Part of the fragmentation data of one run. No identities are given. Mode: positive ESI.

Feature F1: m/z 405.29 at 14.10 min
212.01 [210]
225.01 [155]
251.57 [139]
269.07 [163]
271.09 [255]
311.12 [195]
313.11 [158]
330.28 [243]
332.07 [184]
343.07 [156]
346.10 [206]
351.24 [215]
361.04 [294]
368.01 [338]
369.13 [303]
373.08 [277]
377.04 [243]
385.98 [170]
387.08 [942]
395.57 [135]
396.67 [203]
405.10 [1000]

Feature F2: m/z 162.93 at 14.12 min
105.32 [22]
122.07 [30]
131.19 [28]
134.07 [8]
135.20 [19]
139.07 [10]
144.11 [29]
145.13 [33]
152.07 [27]
163.06 [1000]

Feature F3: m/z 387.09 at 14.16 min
125.29 [57]
141.19 [75]
155.07 [233]
245.07 [525]
245.50 [23]
316.07 [471]
316.53 [37]
368.95 [1000]
369.43 [63]

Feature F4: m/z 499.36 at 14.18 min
145.10 [73]
163.08 [848]
163.50 [90]
164.02 [89]
164.40 [24]
319.07 [1000]
319.48 [113]
320.09 [181]
320.52 [21]
337.06 [25]

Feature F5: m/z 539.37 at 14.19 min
184.93 [20]
215.02 [48]
359.11 [117]
360.10 [29]
377.08 [1000]
377.50 [123]
378.05 [194]
521.18 [29]

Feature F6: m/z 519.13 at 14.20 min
483.17 [31]
500.12 [1000]
500.54 [129]
501.11 [152]
501.50 [26]

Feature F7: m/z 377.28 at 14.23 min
178.99 [25]
184.98 [320]
185.41 [34]
196.99 [138]
215.02 [1000]
215.46 [93]
215.99 [56]
331.02 [48]
359.03 [411]
359.46 [42]
360.04 [83]
377.08 [106]

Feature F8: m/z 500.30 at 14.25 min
145.07 [85]
146.10 [27]
163.04 [1000]
164.05 [509]
164.58 [39]
164.99 [39]
177.03 [25]
319.04 [661]
320.06 [844]
320.54 [68]
321.04 [25]
337.04 [33]
483.26 [81]

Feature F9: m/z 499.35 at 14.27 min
145.08 [77]
163.04 [952]
163.51 [92]
164.06 [90]
319.04 [1000]
319.49 [94]
320.04 [142]
337.09 [26]

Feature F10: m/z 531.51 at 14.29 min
177.11 [756]
187.11 [344]
195.13 [349]
221.08 [280]
231.03 [778]
239.20 [268]
249.13 [454]
267.08 [230]
283.11 [382]
293.21 [784]
319.10 [242]
337.22 [777]
381.23 [287]
399.26 [216]
485.11 [293]
487.34 [1000]
495.07 [872]
497.35 [286]
499.16 [232]
513.10 [807]
514.09 [333]
515.30 [390]

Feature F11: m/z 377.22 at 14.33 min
178.97 [41]
185.00 [330]
185.48 [24]
197.00 [157]
215.01 [1000]
215.47 [92]
215.95 [88]
331.07 [71]
359.05 [310]
359.51 [32]
360.03 [44]
377.09 [102]

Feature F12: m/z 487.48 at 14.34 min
231.07 [339]
249.20 [1000]
249.70 [51]
293.32 [250]
459.07 [477]
459.55 [22]

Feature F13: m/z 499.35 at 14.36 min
145.11 [73]
145.99 [22]
163.06 [920]
163.60 [72]
164.05 [87]
222.95 [28]
319.05 [1000]
319.51 [96]
320.07 [174]
336.99 [41]
347.11 [38]

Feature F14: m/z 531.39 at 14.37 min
177.06 [707]
224.82 [427]
231.04 [451]
239.31 [395]
255.07 [376]
264.07 [387]
283.07 [849]
287.07 [516]
297.07 [556]
337.12 [534]
339.20 [347]
347.07 [348]
371.20 [439]
425.32 [606]
445.20 [539]
485.13 [321]
486.07 [324]
495.20 [485]
497.18 [691]
512.20 [615]
513.00 [1000]
531.14 [373]

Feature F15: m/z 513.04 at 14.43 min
193.19 [449]
221.07 [187]
256.94 [276]
438.05 [32]
467.07 [174]
485.44 [257]
494.32 [1000]
494.85 [58]

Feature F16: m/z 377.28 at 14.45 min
178.95 [66]
184.96 [269]
197.19 [24]
197.94 [103]
214.99 [1000]
215.43 [166]
216.19 [70]
331.07 [187]
359.06 [574]
359.47 [69]
360.19 [46]
377.16 [185]

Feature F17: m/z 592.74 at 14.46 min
575.36 [1000]
575.78 [147]
576.33 [158]
576.73 [22]

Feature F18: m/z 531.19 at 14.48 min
179.23 [406]
193.05 [234]
221.17 [1000]
239.17 [432]
267.02 [291]
271.06 [638]
283.14 [868]
296.07 [269]
307.82 [230]
333.00 [387]
339.07 [233]
357.07 [241]
384.07 [233]
415.20 [256]
433.07 [230]
442.17 [302]
469.32 [331]
488.99 [412]
495.12 [425]
510.95 [474]
513.20 [959]
514.32 [294]

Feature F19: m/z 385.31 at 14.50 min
137.20 [241]
163.07 [286]
178.95 [175]
183.05 [142]
187.20 [130]
208.98 [199]
223.08 [616]
224.92 [753]
237.13 [170]
253.07 [551]
254.95 [178]
295.17 [251]
297.10 [144]
311.14 [503]
325.20 [156]
326.17 [198]
337.94 [239]
348.98 [182]
350.07 [146]
353.10 [280]
357.20 [123]
367.18 [1000]

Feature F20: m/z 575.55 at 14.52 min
177.10 [512]
187.10 [241]
221.08 [331]
231.05 [398]
239.11 [178]
249.15 [357]
265.08 [160]
275.14 [188]
283.09 [475]
293.15 [183]
319.17 [240]
327.26 [312]
337.21 [348]
381.21 [383]
425.30 [185]
443.22 [115]
469.26 [457]
487.29 [1000]
487.71 [106]
513.22 [224]
531.33 [654]
557.31 [458]

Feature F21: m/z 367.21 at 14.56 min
117.32 [199]
142.50 [365]
142.92 [24]
162.94 [170]
204.95 [253]
216.07 [836]
216.55 [55]
219.07 [174]
235.07 [253]
235.82 [180]
246.82 [1000]
247.30 [59]
253.07 [828]
253.50 [40]
264.95 [616]
265.41 [40]
320.09 [580]
320.53 [36]
328.92 [54]
331.07 [132]
339.20 [840]
339.68 [53]

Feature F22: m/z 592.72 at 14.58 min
231.08 [26]
381.20 [23]
487.31 [25]
575.34 [1000]
575.73 [142]
576.28 [168]
576.67 [42]

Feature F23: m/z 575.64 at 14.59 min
177.07 [967]
195.11 [734]
221.13 [295]
231.05 [657]
239.04 [557]
275.10 [386]
283.20 [330]
285.00 [261]
293.13 [746]
319.13 [464]
327.16 [641]
337.26 [621]
381.28 [1000]
425.20 [747]
443.21 [385]
469.30 [638]
487.31 [635]
523.32 [292]
531.27 [920]
539.20 [318]
541.25 [355]
557.33 [834]

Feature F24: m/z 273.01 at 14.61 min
107.20 [85]
113.32 [43]
114.32 [42]
165.32 [39]
172.94 [43]
174.94 [88]
179.20 [38]
185.07 [95]
189.32 [87]
203.95 [49]
213.82 [69]
216.82 [42]
227.82 [47]
230.07 [183]
237.07 [100]
245.07 [83]
253.92 [45]
255.05 [1000]
255.54 [67]
256.19 [48]
271.07 [38]
273.02 [635]

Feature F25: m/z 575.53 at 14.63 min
175.10 [170]
177.08 [845]
187.08 [311]
220.96 [199]
231.08 [718]
239.06 [339]
265.06 [184]
275.10 [391]
283.16 [310]
293.15 [436]
319.14 [308]
337.19 [742]
381.20 [1000]
381.54 [181]
399.24 [203]
425.21 [642]
443.20 [262]
469.29 [482]
487.27 [651]
513.23 [340]
531.34 [719]
557.35 [456]

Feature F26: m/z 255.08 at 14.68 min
111.26 [1000]
111.65 [70]
127.32 [402]
167.18 [272]
190.82 [674]
191.25 [35]
208.78 [267]
209.10 [134]

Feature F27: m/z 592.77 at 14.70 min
425.31 [24]
575.36 [1000]
575.78 [138]
576.34 [187]
576.70 [29]

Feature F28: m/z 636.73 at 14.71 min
619.39 [1000]
619.78 [155]
620.31 [128]

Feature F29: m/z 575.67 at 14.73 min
177.09 [342]
207.07 [472]
221.09 [291]
231.16 [453]
267.04 [315]
274.97 [330]
293.14 [314]
313.05 [400]
327.16 [416]
329.16 [371]
337.15 [508]
369.16 [279]
371.27 [391]
381.20 [549]
415.31 [519]
471.07 [284]
517.22 [309]
539.31 [952]
541.27 [564]
556.15 [311]
557.27 [438]
559.39 [1000]

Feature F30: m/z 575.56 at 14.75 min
177.07 [1000]
187.07 [323]
217.20 [224]
221.03 [292]
231.08 [374]
239.04 [472]
249.01 [330]
283.09 [449]
288.95 [363]
293.20 [294]
327.07 [287]
337.18 [412]
363.29 [240]
371.20 [370]
425.27 [779]
426.39 [251]
452.70 [263]
469.31 [955]
487.27 [927]
488.20 [235]
531.23 [437]
557.19 [677]

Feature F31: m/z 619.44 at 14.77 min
177.06 [513]
187.12 [715]
221.11 [713]
231.08 [955]
238.99 [356]
249.07 [658]
275.05 [447]
283.17 [539]
293.16 [409]
309.25 [443]
327.13 [349]
337.16 [861]
371.19 [650]
381.18 [535]
469.26 [284]
487.31 [488]
513.30 [388]
531.34 [955]
575.34 [963]
575.77 [322]
601.35 [1000]
601.62 [289]

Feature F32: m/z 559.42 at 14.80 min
161.07 [109]
175.07 [39]
177.19 [36]
207.07 [51]
214.95 [55]
259.07 [325]
259.55 [21]
295.20 [64]
302.95 [196]
321.07 [44]
391.19 [33]
421.30 [155]
435.32 [173]
453.20 [104]
479.19 [131]
523.57 [64]
528.08 [37]
541.32 [1000]
541.76 [88]

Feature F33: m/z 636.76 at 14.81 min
531.34 [36]
618.56 [24]
619.39 [1000]
619.78 [156]
620.33 [182]
620.70 [28]

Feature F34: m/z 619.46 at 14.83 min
177.06 [423]
187.10 [592]
195.08 [265]
221.09 [358]
231.13 [854]
239.09 [427]
275.15 [607]
283.10 [496]
319.18 [266]
337.22 [1000]
381.22 [422]
399.19 [297]
425.25 [736]
459.82 [317]
469.31 [461]
487.41 [397]
513.32 [619]
531.34 [941]
557.29 [437]
575.32 [595]
583.22 [447]
601.21 [991]

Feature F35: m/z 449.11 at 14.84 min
287.05 [1000]
287.46 [126]
288.02 [116]
288.39 [25]
449.20 [26]

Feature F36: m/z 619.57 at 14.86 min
177.08 [302]
187.03 [230]
195.10 [241]
221.10 [181]
231.14 [805]
239.10 [286]
265.05 [235]
275.17 [524]
283.10 [407]
293.19 [306]
319.13 [251]
327.19 [301]
337.22 [742]
381.23 [1000]
425.28 [719]
469.29 [482]
487.26 [411]
513.32 [466]
531.36 [830]
557.29 [220]
575.33 [695]
601.36 [416]

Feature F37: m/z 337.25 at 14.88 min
99.37 [355]
133.20 [197]
143.32 [284]
157.07 [692]
157.54 [45]
196.57 [1000]
197.05 [59]

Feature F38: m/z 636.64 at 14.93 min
313.13 [20]
329.10 [21]
531.28 [22]
619.38 [1000]
619.74 [185]
620.35 [117]

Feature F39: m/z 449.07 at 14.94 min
226.98 [21]
256.07 [22]
285.05 [29]
287.00 [1000]
287.44 [100]
288.04 [109]
297.06 [27]
302.97 [146]
303.33 [32]
303.98 [29]
329.10 [40]
361.57 [25]
362.19 [30]
364.95 [23]
374.11 [35]
377.03 [25]
403.02 [23]
430.03 [21]
431.16 [56]
438.96 [25]
449.20 [77]

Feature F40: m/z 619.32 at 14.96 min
177.04 [684]
194.97 [499]
220.96 [513]
293.09 [739]
329.17 [492]
333.08 [574]
337.13 [784]
339.18 [651]
345.05 [730]
377.20 [488]
381.17 [564]
383.32 [485]
425.20 [553]
426.99 [718]
469.29 [906]
496.57 [491]
565.29 [517]
573.91 [618]
575.42 [788]
599.82 [528]
601.22 [1000]
609.45 [474]

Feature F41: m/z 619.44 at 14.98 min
177.04 [286]
221.07 [492]
231.12 [420]
232.07 [265]
239.07 [571]
253.07 [519]
275.06 [574]
283.06 [229]
309.32 [278]
319.28 [218]
381.16 [478]
425.20 [1000]
429.07 [587]
453.09 [206]
469.34 [331]
487.20 [435]
513.33 [565]
531.30 [515]
534.20 [327]
558.95 [231]
575.41 [346]
601.23 [216]

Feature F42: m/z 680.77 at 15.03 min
357.15 [24]
557.22 [22]
575.34 [33]
663.42 [1000]
663.78 [196]
664.35 [151]
664.75 [24]

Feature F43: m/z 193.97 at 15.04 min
135.14 [12]
149.21 [10]
175.08 [17]
191.30 [11]
194.08 [1000]

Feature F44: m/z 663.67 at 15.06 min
195.06 [232]
221.11 [236]
231.12 [455]
249.13 [235]
265.10 [261]
275.15 [272]
309.15 [244]
319.11 [415]
327.19 [389]
329.13 [256]
337.26 [548]
341.11 [246]
345.19 [230]
357.12 [541]
363.28 [233]
469.22 [476]
557.39 [327]
575.35 [1000]
609.19 [296]
619.45 [824]
627.25 [344]
645.46 [249]

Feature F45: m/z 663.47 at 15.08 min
187.14 [286]
221.07 [448]
231.10 [662]
239.10 [285]
249.10 [242]
265.12 [323]
275.07 [537]
283.13 [406]
293.09 [272]
327.07 [446]
337.21 [660]
355.15 [214]
363.17 [217]
371.22 [402]
381.16 [522]
425.21 [646]
469.32 [628]
513.33 [655]
557.29 [465]
575.42 [811]
619.42 [1000]
645.23 [354]

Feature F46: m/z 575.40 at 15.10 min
221.07 [203]
239.07 [274]
239.54 [22]
282.95 [233]
320.96 [321]
321.40 [30]
381.07 [465]
381.53 [31]
557.32 [1000]
557.80 [65]

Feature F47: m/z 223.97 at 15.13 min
165.09 [45]
177.09 [5]
179.06 [5]
195.08 [18]
205.03 [16]
206.07 [8]
224.07 [1000]

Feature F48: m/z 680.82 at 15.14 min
357.13 [25]
645.37 [34]
663.43 [1000]
663.83 [171]
664.35 [166]
664.71 [31]

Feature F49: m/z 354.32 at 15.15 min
133.18 [1000]
177.04 [396]
191.03 [433]
204.07 [201]
213.05 [682]
221.01 [267]
222.99 [236]
234.98 [700]
239.11 [209]
251.08 [425]
257.16 [697]
267.06 [334]
275.25 [211]
295.05 [455]
301.11 [657]
309.13 [313]
310.00 [306]
327.12 [478]
335.06 [369]
336.19 [520]
337.13 [496]
354.19 [393]

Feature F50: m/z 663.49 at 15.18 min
221.08 [733]
231.10 [260]
265.04 [433]
275.08 [342]
283.16 [658]
319.08 [305]
337.14 [611]
363.20 [252]
381.28 [765]
415.28 [410]
425.27 [626]
443.40 [421]
469.34 [834]
500.08 [317]
513.38 [490]
531.20 [285]
557.33 [1000]
575.22 [851]
619.34 [558]
630.07 [364]
645.29 [1000]
646.45 [242]

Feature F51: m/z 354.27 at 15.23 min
169.07 [378]
191.07 [309]
212.45 [259]
220.97 [395]
223.14 [212]
235.12 [677]
239.05 [226]
249.31 [236]
257.12 [651]
257.57 [344]
265.28 [212]
279.10 [713]
293.23 [266]
294.98 [462]
308.56 [313]
309.97 [398]
323.20 [230]
327.25 [318]
332.24 [507]
335.20 [415]
344.28 [426]
354.21 [1000]

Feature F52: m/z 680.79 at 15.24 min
296.99 [26]
343.10 [28]
345.12 [221]
345.50 [30]
357.15 [78]
373.11 [34]
404.95 [27]
417.15 [22]
419.20 [22]
469.36 [34]
513.33 [42]
518.09 [39]
575.30 [46]
576.06 [24]
644.23 [33]
645.39 [56]
646.29 [40]
662.42 [84]
663.41 [1000]
663.76 [195]
664.34 [241]
664.71 [33]

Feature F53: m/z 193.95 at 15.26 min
135.16 [18]
152.07 [5]
165.09 [6]
191.07 [13]
194.08 [1000]

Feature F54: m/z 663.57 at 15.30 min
221.07 [540]
231.14 [1000]
239.07 [267]
247.82 [372]
249.07 [425]
265.06 [644]
283.07 [384]
293.06 [237]
327.20 [257]
337.14 [425]
379.20 [406]
399.07 [467]
425.20 [425]
469.43 [491]
513.43 [536]
557.33 [592]
564.33 [749]
583.08 [605]
589.20 [778]
619.33 [668]
627.45 [464]
645.41 [382]

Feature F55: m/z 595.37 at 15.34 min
205.08 [21]
268.97 [32]
297.02 [1000]
297.44 [116]
298.00 [148]
309.06 [69]
432.13 [27]
449.06 [783]
449.45 [107]
450.05 [202]
577.30 [24]
595.25 [42]

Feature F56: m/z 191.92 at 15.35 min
133.22 [21]
145.14 [5]
162.17 [5]
163.11 [14]
164.07 [7]
173.11 [7]
192.10 [1000]

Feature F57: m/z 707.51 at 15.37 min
221.10 [324]
238.95 [348]
244.70 [173]
275.07 [622]
283.10 [195]
301.20 [184]
308.76 [245]
322.95 [595]
327.09 [314]
381.24 [556]
425.28 [1000]
436.95 [220]
459.20 [208]
469.29 [837]
485.82 [185]
487.12 [397]
513.34 [665]
531.21 [237]
557.32 [476]
619.49 [341]
663.51 [563]
689.52 [304]

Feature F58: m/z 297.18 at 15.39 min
227.20 [107]
297.01 [1000]
297.35 [151]

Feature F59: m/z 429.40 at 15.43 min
181.03 [337]
207.05 [442]
220.95 [175]
223.02 [353]
240.03 [176]
255.05 [550]
267.17 [201]
270.95 [142]
281.02 [496]
312.12 [157]
327.13 [129]
341.21 [242]
347.16 [148]
352.20 [141]
355.17 [274]
367.20 [130]
393.13 [154]
400.10 [161]
410.23 [470]
411.21 [1000]
412.15 [150]
420.09 [179]

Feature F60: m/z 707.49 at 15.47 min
221.07 [239]
231.07 [962]
238.95 [171]
267.07 [144]
283.12 [1000]
293.13 [329]
322.99 [845]
331.07 [174]
346.32 [142]
353.32 [708]
381.18 [341]
469.30 [731]
485.20 [402]
487.34 [133]
497.07 [178]
513.20 [169]
515.19 [209]
601.44 [127]
619.07 [276]
653.44 [142]
689.45 [288]
707.32 [406]

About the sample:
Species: Heteropterys umbellata
Instrument: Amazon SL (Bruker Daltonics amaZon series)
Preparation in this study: Dried plant material extracted with 80% ethanol; Shimadzu HPLC, Phenomenex C18 Luna column (250 x 4.6 mm, 5 um); Bruker Amazon SL ion trap, ESI positive, auto MSn.
This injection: extract: ethanol-water (4:1); material: leaves; method: LC-MS/MS positive ESI, C18, ion trap; setting: Sao , Brazil
Data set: Heteropterys umbellata (Malpighiaceae) plant extracts
Tags: Malpighiaceae, Plants, Untargeted
